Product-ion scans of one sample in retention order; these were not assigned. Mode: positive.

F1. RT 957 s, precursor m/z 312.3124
strong (>30%): 164.8682 256.2604
medium (5-30%): 165.8689 168.8621 182.9552 189.0220 218.0875 227.8603 234.8812 257.2641

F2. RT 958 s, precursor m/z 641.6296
strong (>30%): 639.6313
medium (5-30%): 311.3117 329.3228 507.3172 605.4284 606.4343 641.6361
weak (<5%): 330.3219 387.3091 607.4272

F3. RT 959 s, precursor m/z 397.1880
strong (>30%): 159.9653 169.9977 184.0135 254.0940 256.2608 268.1134 310.1573 311.1642 335.1925 356.0616

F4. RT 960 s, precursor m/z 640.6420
strong (>30%): 640.6335
medium (5-30%): 311.3129 329.3234 507.3185 508.3222 605.4279 606.4326
weak (<5%): 211.1389 371.3167 623.4379

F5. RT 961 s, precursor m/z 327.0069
strong (>30%): 174.9868 183.0974 242.7974 279.0917 285.2776 325.2915
medium (5-30%): 244.7939 267.2652 286.2796 313.2702

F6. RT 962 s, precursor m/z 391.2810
strong (>30%): 149.0187 167.0308 311.1666
medium (5-30%): 129.0485 195.1204 227.1983 313.1656 329.1768 330.1802 336.1739

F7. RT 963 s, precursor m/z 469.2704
strong (>30%): 154.9972 169.9977 184.0137 198.0307 212.0465 254.0942 338.1915 401.1800 415.1960 424.4533

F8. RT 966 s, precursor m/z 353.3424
strong (>30%): 311.3116 329.3222
medium (5-30%): 227.2158 241.2323 259.2434 309.2953 312.3144 330.3246 353.3411
weak (<5%): 313.3125

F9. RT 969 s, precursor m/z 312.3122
strong (>30%): 256.2614 272.8770
medium (5-30%): 195.9531 203.1739 234.8830 254.8653 258.9560 277.2143 279.2280 310.3078

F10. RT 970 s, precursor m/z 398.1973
strong (>30%): 212.0451 240.0767 310.1569 335.1919
medium (5-30%): 254.2446 311.1619 313.1672 317.8409 334.8190 353.2020

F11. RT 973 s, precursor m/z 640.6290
strong (>30%): 133.0442 149.0398 311.3128 329.3213 330.3264 605.4265
medium (5-30%): 119.0287 157.1350 241.2311 507.3205

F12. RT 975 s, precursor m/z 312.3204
strong (>30%): 256.2614
medium (5-30%): 195.9552 209.9329 221.0467 231.9002 250.8945 254.8668 272.8776 279.2298 312.3247

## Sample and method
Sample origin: Aspergillus oryzae
Mass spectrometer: impact II
Preparation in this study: Cultures in YPD, AF6 or EG:JM medium; some runs appear to be extracts with different solvents (ethyl acetate, butanol); Bruker impact II QTOF.
Strain: RIB40
Medium: EG:JM
Study: Aspergillus oryzae RIB40 in different media
Tags: Aspergillus oryzae RIB40, Aspergillus
